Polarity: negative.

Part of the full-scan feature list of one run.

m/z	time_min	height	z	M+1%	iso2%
342.842	13.81	2.1e1	-	-	-
148.894	13.81	9.1e0	-	-	-
124.961	13.81	7.1e0	-	-	-
136.885	13.83	1.1e1	-	-	-
568.671	13.83	1.1e1	-	-	-
178.879	13.83	1.0e1	-	-	-
126.901	13.83	7.1e0	-	-	-
246.849	13.84	1.2e1	-	-	-
104.925	13.84	1.1e1	-	-	-
833.521	13.84	9.1e0	-	-	-
102.958	13.86	1.4e1	-	-	-
307.777	13.86	9.8e0	-	-	-
562.711	13.88	6.3e0	-	-	-
199.887	13.88	5.1e0	-	-	-
238.856	13.89	1.8e1	-	-	-
160.925	13.89	1.6e1	-	-	-
744.473	13.89	1.4e1	-	-	-
208.863	13.89	1.0e1	-	-	-
118.894	13.89	8.1e0	-	-	-
127.927	13.89	7.1e0	-	-	-
692.522	13.89	5.1e0	-	-	-
146.892	13.91	2.1e1	-	-	-
486.261	13.91	1.0e1	-	-	-
167.963	13.91	1.0e1	-	-	-
597.644	13.93	5.1e0	-	-	-
240.856	13.94	1.9e1	-	-	-
744.454	13.94	1.4e1	-	-	-
113.921	13.96	1.4e1	-	-	-
199.845	13.96	1.1e1	-	-	-
125.924	13.96	9.1e0	-	-	-
236.863	13.96	8.8e0	-	-	-
144.883	14.00	2.0e1	-	-	-
475.785	14.00	9.1e0	-	-	-
123.967	14.00	7.1e0	-	-	-
140.893	14.01	9.2e0	-	-	-
736.461	14.03	6.1e0	-	-	-
594.139	14.05	1.1e1	-	-	-
340.836	14.06	2.1e1	-	-	-
113.918	14.06	8.1e0	-	-	-
240.853	14.08	1.7e1	-	-	-
145.893	14.08	9.1e0	-	-	-
364.728	14.08	8.1e0	-	-	-
167.962	14.10	1.1e1	-	-	-
237.861	14.10	7.1e0	-	-	-
146.919	14.11	1.4e1	-	-	-
238.858	14.11	1.3e1	-	-	-
450.722	14.11	7.1e0	-	-	-
402.789	14.13	5.1e0	-	-	-
204.880	14.15	1.5e1	-	-	-
712.567	14.15	1.0e1	-	-	-
581.086	14.17	9.1e0	-	-	-
198.890	14.18	2.0e1	-	-	-
118.919	14.18	1.7e1	-	-	-
160.932	14.20	1.3e1	-	-	-
114.929	14.20	1.2e1	-	-	-
125.923	14.20	9.1e0	-	-	-
127.926	14.20	8.1e0	-	-	-
262.811	14.22	1.9e1	-	-	-
145.890	14.22	1.2e1	-	-	-
134.888	14.23	1.8e1	-	-	-
136.887	14.23	1.6e1	-	-	-
490.774	14.25	1.0e1	-	-	-
102.932	14.27	2.5e1	-	-	-
254.829	14.27	8.9e0	-	-	-
201.884	14.28	2.9e1	-	-	-
744.466	14.30	2.3e1	-	-	-
234.860	14.30	9.5e0	-	-	-
485.268	14.32	2.0e1	-	-	-
593.138	14.32	1.7e1	-	-	-
242.893	14.34	2.2e1	-	-	-
113.925	14.34	1.0e1	-	-	-
160.927	14.35	2.1e1	-	-	-
182.932	14.37	1.3e1	-	-	-
199.840	14.37	1.2e1	-	-	-
717.408	14.37	8.1e0	-	-	-
180.933	14.39	3.0e1	-	-	-
156.891	14.39	2.9e1	-	-	-
142.879	14.39	1.5e1	-	-	-
158.932	14.39	1.3e1	-	-	-
174.890	14.39	1.1e1	-	-	-
118.921	14.40	2.1e1	-	-	-
256.824	14.40	1.5e1	-	-	-
201.880	14.42	2.4e1	-	-	-
264.894	14.42	8.1e0	-	-	-
201.887	14.44	2.4e1	-	-	-
102.961	14.44	1.6e1	-	-	-
143.890	14.45	1.1e1	-	-	-
241.851	14.45	9.8e0	-	-	-
244.852	14.47	2.5e1	-	-	-
101.963	14.47	2.0e1	-	-	-
136.887	14.47	1.4e1	-	-	-
123.966	14.47	1.1e1	-	-	-
113.920	14.49	1.2e1	-	-	-
104.924	14.52	7.2e0	-	-	-
340.849	14.54	1.5e1	-	-	-
127.926	14.57	1.4e1	-	-	-
486.261	14.59	1.0e1	-	-	-
137.005	14.59	7.1e0	-	-	-
114.931	14.62	1.3e1	-	-	-
293.166	14.64	1.3e1	-	-	-
325.167	14.64	1.2e1	-	-	-
187.880	14.64	1.0e1	-	-	-
236.860	14.64	8.1e0	-	-	-
206.868	14.68	1.0e1	-	-	-
241.855	14.71	1.3e1	-	-	-
237.859	14.73	1.5e1	-	-	-
583.092	14.74	7.1e0	-	-	-
169.871	14.74	5.8e0	-	-	-
102.929	14.76	2.3e1	-	-	-
216.846	14.76	1.1e1	-	-	-
342.781	14.76	8.8e0	-	-	-
182.927	14.78	1.8e1	-	-	-
102.960	14.79	1.1e1	-	-	-
114.927	14.79	1.0e1	-	-	-
201.885	14.81	3.0e1	-	-	-
262.809	14.81	2.1e1	-	-	-
134.885	14.83	2.0e1	-	-	-
744.445	14.83	1.6e1	-	-	-
298.802	14.83	1.3e1	-	-	-
346.821	14.86	8.1e0	-	-	-
144.917	14.93	2.2e1	-	-	-
278.868	14.95	1.3e1	-	-	-
125.921	14.95	1.0e1	-	-	-
127.927	14.95	7.1e0	-	-	-
242.894	14.97	2.7e1	-	-	-
241.854	14.97	2.4e1	-	-	-
265.139	14.97	8.1e0	-	-	-
101.963	14.98	1.6e1	-	-	-
234.865	15.00	2.4e1	-	-	-
142.884	15.00	2.2e1	-	-	-
114.932	15.00	1.6e1	-	-	-
181.886	15.00	1.3e1	-	-	-
925.189	15.02	2.7e1	-	-	-
246.851	15.02	2.2e1	-	-	-
125.926	15.02	1.3e1	-	-	-
325.170	15.03	2.8e1	-	-	-
178.879	15.05	1.7e1	-	-	-
258.817	15.07	2.5e1	-	-	-
145.890	15.07	1.9e1	-	-	-
326.177	15.12	9.1e0	-	-	-
264.812	15.14	2.1e1	-	-	-
190.876	15.15	1.7e1	-	-	-
256.817	15.17	2.8e1	-	-	-
302.769	15.19	1.0e1	-	-	-
145.895	15.20	1.9e1	-	-	-
241.855	15.22	2.0e1	-	-	-
243.861	15.22	2.0e1	-	-	-
356.737	15.22	1.0e1	-	-	-
278.983	15.24	1.3e1	-	-	-
239.861	15.25	2.2e1	-	-	-
174.853	15.25	2.1e1	-	-	-
293.169	15.25	1.9e1	-	-	-
594.155	15.25	1.7e1	-	-	-
237.864	15.27	2.9e1	-	-	-
178.937	15.27	2.8e1	-	-	-
200.849	15.27	2.4e1	-	-	-
140.893	15.27	2.0e1	-	-	-
114.930	15.29	2.7e1	-	-	-
188.878	15.29	1.2e1	-	-	-
148.895	15.31	2.3e1	-	-	-
237.858	15.32	2.5e1	-	-	-
216.847	15.32	2.0e1	-	-	-
243.813	15.32	1.6e1	-	-	-
143.891	15.36	2.1e1	-	-	-
243.848	15.37	1.8e1	-	-	-
222.851	15.37	1.7e1	-	-	-
274.782	15.37	1.6e1	-	-	-
136.888	15.39	1.9e1	-	-	-
691.513	15.39	1.7e1	-	-	-
160.925	15.41	2.3e1	-	-	-
261.805	15.41	2.0e1	-	-	-
789.169	15.41	1.8e1	-	-	-
125.924	15.41	1.5e1	-	-	-
102.960	15.41	1.2e1	-	-	-
1001.231	15.41	9.1e0	-	-	-
200.884	15.42	3.0e1	-	-	-
744.454	15.42	2.8e1	-	-	-
234.863	15.44	2.6e1	-	-	-
637.127	15.44	1.6e1	-	-	-
236.855	15.46	2.3e1	-	-	-
148.890	15.46	2.0e1	-	-	-
244.856	15.46	1.9e1	-	-	-
176.842	15.46	1.7e1	-	-	-
143.895	15.48	2.5e1	-	-	-
190.881	15.48	2.0e1	-	-	-
256.815	15.48	1.9e1	-	-	-
180.841	15.48	1.1e1	-	-	-
259.808	15.49	1.8e1	-	-	-
485.266	15.51	2.9e1	-	-	-
167.875	15.51	1.6e1	-	-	-
638.130	15.51	9.1e0	-	-	-
237.863	15.53	2.6e1	-	-	-
717.401	15.53	1.7e1	-	-	-
1002.243	15.53	1.7e1	-	-	-
198.886	15.54	2.8e1	-	-	-
174.857	15.54	2.6e1	-	-	-
196.893	15.54	1.2e1	-	-	-
101.963	15.54	1.1e1	-	-	-
201.849	15.54	8.1e0	-	-	-
145.893	15.58	2.0e1	-	-	-
169.868	15.58	1.9e1	-	-	-
199.844	15.59	3.0e1	-	-	-
685.173	15.59	1.3e1	-	-	-
805.180	15.61	1.5e1	-	-	-
216.844	15.63	2.9e1	-	-	-
158.933	15.63	1.6e1	-	-	-
926.200	15.65	2.9e1	-	-	-
278.974	15.65	2.2e1	-	-	-
143.892	15.65	1.7e1	-	-	-
789.188	15.66	1.9e1	-	-	-
244.809	15.66	1.4e1	-	-	-
180.931	15.70	1.9e1	-	-	-
715.158	15.70	1.7e1	-	-	-
201.847	15.70	1.4e1	-	-	-
176.844	15.71	2.0e1	-	-	-
236.857	15.71	2.0e1	-	-	-
241.857	15.71	1.5e1	-	-	-
190.879	15.71	1.4e1	-	-	-
145.891	15.71	1.4e1	-	-	-
246.813	15.71	1.2e1	-	-	-
501.115	15.71	1.2e1	-	-	-
259.807	15.73	1.9e1	-	-	-
1001.236	15.73	1.7e1	-	-	-
136.885	15.73	1.7e1	-	-	-
169.980	15.73	1.1e1	-	-	-
255.223	15.75	2.8e1	-	-	-
637.122	15.75	1.9e1	-	-	-
276.775	15.76	7.1e0	-	-	-
142.884	15.78	2.1e1	-	-	-
169.872	15.78	2.0e1	-	-	-
144.916	15.78	1.9e1	-	-	-
293.166	15.78	1.8e1	-	-	-
196.894	15.78	1.2e1	-	-	-
239.859	15.80	2.1e1	-	-	-
264.815	15.80	1.3e1	-	-	-
261.805	15.82	1.5e1	-	-	-
178.839	15.85	2.8e1	-	-	-
715.148	15.85	1.8e1	-	-	-
242.808	15.85	9.7e0	-	-	-
645.514	15.87	1.0e1	-	-	-
146.892	15.88	2.4e1	-	-	-
237.861	15.88	2.3e1	-	-	-
201.852	15.90	1.9e1	-	-	-
101.962	15.90	9.1e0	-	-	-
182.981	15.92	1.9e1	-	-	-
274.773	15.92	1.3e1	-	-	-
569.349	15.92	8.1e0	-	-	-
594.147	15.93	2.0e1	-	-	-
236.865	15.93	1.4e1	-	-	-
714.146	15.95	2.4e1	-	-	-
293.170	15.95	1.8e1	-	-	-
239.867	15.95	1.3e1	-	-	-
278.975	15.97	1.8e1	-	-	-
806.588	15.97	1.7e1	-	-	-
790.200	15.99	1.8e1	-	-	-
102.931	15.99	1.6e1	-	-	-
759.578	15.99	1.5e1	-	-	-
260.809	15.99	1.2e1	-	-	-
806.606	16.00	1.8e1	-	-	-
268.776	16.02	1.6e1	-	-	-
148.896	16.02	1.3e1	-	-	-
585.337	16.02	6.1e0	-	-	-
234.810	16.04	2.7e1	-	-	-
278.979	16.04	2.2e1	-	-	-
242.863	16.04	1.2e1	-	-	-
220.815	16.04	1.2e1	-	-	-
638.139	16.04	9.1e0	-	-	-
158.885	16.05	2.3e1	-	-	-
691.512	16.05	2.0e1	-	-	-
685.180	16.05	1.2e1	-	-	-
300.779	16.05	9.1e0	-	-	-
145.896	16.05	7.1e0	-	-	-
180.834	16.07	1.4e1	-	-	-
140.897	16.07	1.3e1	-	-	-
178.940	16.07	9.1e0	-	-	-
142.883	16.09	1.9e1	-	-	-
125.924	16.09	1.5e1	-	-	-
326.178	16.09	8.1e0	-	-	-
169.872	16.10	2.1e1	-	-	-
238.861	16.10	1.7e1	-	-	-
270.772	16.10	1.4e1	-	-	-
641.397	16.10	8.1e0	-	-	-
197.846	16.12	9.1e0	-	-	-
144.917	16.14	2.4e1	-	-	-
132.920	16.16	1.7e1	-	-	-
234.812	16.17	2.8e1	-	-	-
126.901	16.17	2.1e1	-	-	-
486.261	16.17	1.2e1	-	-	-
216.843	16.19	2.7e1	-	-	-
114.930	16.19	2.3e1	-	-	-
136.888	16.19	2.0e1	-	-	-
156.891	16.19	1.7e1	-	-	-
383.700	16.21	2.5e1	-	-	-
282.781	16.21	9.1e0	-	-	-
261.805	16.21	8.5e0	-	-	-
218.814	16.22	2.6e1	-	-	-
268.773	16.22	1.2e1	-	-	-
135.889	16.22	9.1e0	-	-	-
806.167	16.22	6.1e0	-	-	-
222.833	16.24	2.1e1	-	-	-
789.194	16.26	1.8e1	-	-	-
136.885	16.27	2.0e1	-	-	-
132.917	16.27	1.8e1	-	-	-
176.839	16.29	2.3e1	-	-	-
298.824	16.29	5.1e0	-	-	-
425.349	16.31	2.1e1	-	-	-
102.929	16.31	1.7e1	-	-	-
683.475	16.31	1.3e1	-	-	-
807.609	16.31	1.3e1	-	-	-
197.850	16.31	9.1e0	-	-	-
144.884	16.33	2.0e1	-	-	-
236.808	16.33	1.5e1	-	-	-
692.515	16.33	1.5e1	-	-	-
278.979	16.34	2.9e1	-	-	-
714.148	16.34	2.7e1	-	-	-
637.118	16.34	1.8e1	-	-	-
311.153	16.34	1.1e1	-	-	-
136.888	16.36	1.9e1	-	-	-
178.839	16.36	1.8e1	-	-	-
130.987	16.36	1.7e1	-	-	-
927.232	16.36	1.3e1	-	-	-
237.859	16.36	1.1e1	-	-	-
116.182	16.38	1.7e1	-	-	-
142.877	16.38	1.6e1	-	-	-
158.886	16.38	1.6e1	-	-	-
135.896	16.38	8.1e0	-	-	-
164.889	16.39	1.6e1	-	-	-
169.873	16.39	1.5e1	-	-	-
692.528	16.39	1.4e1	-	-	-
685.141	16.39	7.8e0	-	-	-
178.935	16.39	6.1e0	-	-	-
418.666	16.39	4.1e0	-	-	-
184.861	16.41	2.6e1	-	-	-
691.513	16.41	2.3e1	-	-	-
338.751	16.41	1.8e1	-	-	-
220.816	16.41	1.4e1	-	-	-
947.181	16.41	1.1e1	-	-	-
102.931	16.43	1.6e1	-	-	-
789.174	16.43	1.4e1	-	-	-
168.983	16.43	7.1e0	-	-	-
132.989	16.43	6.2e0	-	-	-
218.985	16.43	5.1e0	-	-	-
218.816	16.44	2.9e1	-	-	-
126.900	16.44	2.1e1	-	-	-
240.862	16.44	1.2e1	-	-	-
228.839	16.44	8.1e0	-	-	-
299.764	16.46	1.6e1	-	-	-
230.974	16.46	1.2e1	-	-	-
118.923	16.48	2.8e1	-	-	-
116.184	16.48	1.8e1	-	-	-
198.855	16.48	1.8e1	-	-	-
158.886	16.51	1.6e1	-	-	-
160.882	16.53	2.5e1	-	-	-
180.834	16.53	1.5e1	-	-	-
270.762	16.53	1.5e1	-	-	-
723.544	16.53	6.1e0	-	-	-
128.033	16.53	5.1e0	-	-	-
645.513	16.55	1.4e1	-	-	-
518.110	16.55	8.1e0	-	-	-
926.194	16.56	2.8e1	-	-	-
485.265	16.56	2.6e1	-	-	-
385.695	16.56	1.5e1	-	-	-
655.398	16.56	1.3e1	-	-	-
484.619	16.56	7.1e0	-	-	-
143.893	16.56	6.1e0	-	-	-
384.698	16.58	2.9e1	-	-	-
183.853	16.58	5.1e0	-	-	-
216.844	16.60	2.1e1	-	-	-
125.929	16.60	8.1e0	-	-	-
202.848	16.61	1.8e1	-	-	-
114.927	16.61	1.3e1	-	-	-
160.885	16.63	1.9e1	-	-	-
258.974	16.65	2.9e1	-	-	-
161.885	16.65	1.4e1	-	-	-
638.131	16.65	6.1e0	-	-	-
735.130	16.65	5.6e0	-	-	-
178.835	16.67	2.6e1	-	-	-
169.979	16.67	2.2e1	-	-	-
144.918	16.67	1.9e1	-	-	-
594.134	16.67	1.5e1	-	-	-
759.592	16.68	2.6e1	-	-	-
805.162	16.68	1.5e1	-	-	-
808.592	16.68	1.3e1	-	-	-
716.161	16.68	8.9e0	-	-	-
483.626	16.68	7.1e0	-	-	-
198.856	16.70	2.0e1	-	-	-
230.971	16.70	8.1e0	-	-	-
116.461	16.72	5.8e0	-	-	-
219.972	16.73	2.6e1	-	-	-
451.301	16.73	1.9e1	-	-	-
142.881	16.73	1.8e1	-	-	-
1001.204	16.73	1.7e1	-	-	-
169.873	16.73	1.6e1	-	-	-
222.828	16.73	1.1e1	-	-	-
337.195	16.73	5.1e0	-	-	-
144.880	16.77	2.0e1	-	-	-
760.593	16.77	1.4e1	-	-	-
136.885	16.77	1.4e1	-	-	-
423.316	16.77	6.1e0	-	-	-
167.871	16.78	1.6e1	-	-	-
